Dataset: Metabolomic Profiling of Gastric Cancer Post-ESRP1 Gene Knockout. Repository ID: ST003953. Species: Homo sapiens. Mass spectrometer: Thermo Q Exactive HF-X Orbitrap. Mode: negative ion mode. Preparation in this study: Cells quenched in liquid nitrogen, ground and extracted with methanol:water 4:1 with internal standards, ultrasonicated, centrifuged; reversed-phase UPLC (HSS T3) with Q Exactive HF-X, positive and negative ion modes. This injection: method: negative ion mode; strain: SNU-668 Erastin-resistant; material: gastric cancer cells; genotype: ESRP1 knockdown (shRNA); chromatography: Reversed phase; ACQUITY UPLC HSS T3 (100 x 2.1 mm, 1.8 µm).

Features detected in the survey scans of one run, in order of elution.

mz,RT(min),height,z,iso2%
130.0863,1.30,3.6e6,-,-
199.0719,1.30,3.6e5,-,-
200.0558,1.31,4.1e5,-,-
128.8912,1.33,3.1e5,-,-
132.9453,1.33,2.3e6,-,-
89.0074,1.34,8.5e5,-,-
90.9861,1.34,6.3e5,-,-
398.9640,1.35,6.4e5,-,-
161.0447,1.35,5.7e5,-,-
460.9643,1.35,3.1e5,-,-
444.9905,1.35,3.0e5,-,-
187.1081,1.36,3.7e6,1,-
282.0841,1.36,3.7e6,1,-
335.0607,1.36,3.1e6,1,-
387.0322,1.36,2.8e6,1,-
211.0008,1.36,2.8e6,1,-
535.1531,1.36,2.4e6,1,-
557.1351,1.36,1.6e6,1,-
364.1180,1.36,1.6e6,-,-
133.0132,1.36,1.5e6,-,-
628.0697,1.36,1.4e6,-,-
263.0705,1.36,1.3e6,-,-
359.1569,1.36,1.3e6,1,-
384.0321,1.36,1.3e6,-,-
571.1298,1.36,1.2e6,1,28
201.1238,1.36,1.1e6,-,-
651.0965,1.36,1.0e6,1,-
201.0874,1.36,1.0e6,-,-
259.1297,1.36,1.0e6,-,-
318.0608,1.36,8.8e5,-,-
615.0940,1.36,8.0e5,1,33
373.1724,1.36,7.1e5,-,-
403.0066,1.36,7.1e5,-,-
274.1410,1.36,6.5e5,-,-
278.1143,1.36,6.2e5,-,-
331.1618,1.36,6.1e5,-,-
288.1200,1.36,6.0e5,-,-
301.1515,1.36,6.0e5,-,-
631.0674,1.36,6.0e5,-,-
237.0877,1.36,5.9e5,-,-
614.1356,1.36,5.8e5,-,-
630.1304,1.36,5.7e5,-,-
667.0910,1.36,5.4e5,-,-
573.1071,1.36,5.2e5,-,-
420.0088,1.36,5.0e5,-,-
320.0505,1.36,4.7e5,-,-
633.1299,1.36,4.7e5,-,-
92.0243,1.36,4.6e5,-,-
357.1048,1.36,4.5e5,-,-
245.0599,1.36,4.5e5,-,-
125.0346,1.36,4.4e5,-,-
316.1512,1.36,4.4e5,-,-
317.0984,1.36,4.2e5,-,-
263.0438,1.36,4.2e5,-,-
173.0447,1.36,4.2e5,-,-
380.0610,1.36,4.1e5,-,-
391.9379,1.36,4.1e5,-,-
466.0133,1.36,4.0e5,-,-
444.0323,1.36,4.0e5,-,-
677.0933,1.36,3.7e5,-,-
288.1565,1.36,3.5e5,-,-
586.1415,1.36,3.3e5,-,-
386.0997,1.36,3.3e5,-,-
388.1831,1.36,3.3e5,-,-
244.1298,1.36,3.3e5,-,-
360.9958,1.36,3.2e5,-,-
223.0851,1.36,3.2e5,-,-
389.1675,1.36,3.2e5,-,-
340.0426,1.36,3.2e5,-,-
360.1409,1.36,3.2e5,-,-
482.0088,1.36,3.1e5,-,-
423.0087,1.36,3.1e5,-,-
382.1726,1.36,3.1e5,-,-
231.0981,1.36,3.0e5,-,-
319.1074,1.36,2.9e5,-,-
655.1120,1.36,2.9e5,-,-
408.9925,1.36,2.9e5,-,-
349.1182,1.36,2.9e5,-,-
341.0057,1.36,2.2e6,1,37
268.0703,1.36,1.8e6,-,-
136.8907,1.36,1.1e6,-,-
382.9904,1.36,9.3e5,-,-
404.0139,1.36,7.7e5,-,-
332.1459,1.36,7.5e5,-,-
302.1354,1.36,6.9e5,-,-
351.0344,1.36,6.6e5,-,-
384.9872,1.36,6.3e5,-,-
142.0500,1.36,5.8e5,-,-
330.0687,1.36,5.2e5,-,-
302.0659,1.36,4.3e5,-,-
400.9611,1.36,4.1e5,1,-
304.1510,1.36,4.0e5,-,-
593.1128,1.36,3.7e5,-,-
345.1774,1.36,3.5e5,-,-
429.9112,1.36,3.2e5,-,-
376.9823,1.36,3.0e5,-,-
285.0525,1.36,2.9e5,-,-
134.8937,1.37,3.5e6,-,-
379.0867,1.37,6.2e5,-,-
361.0085,1.37,3.6e5,-,-
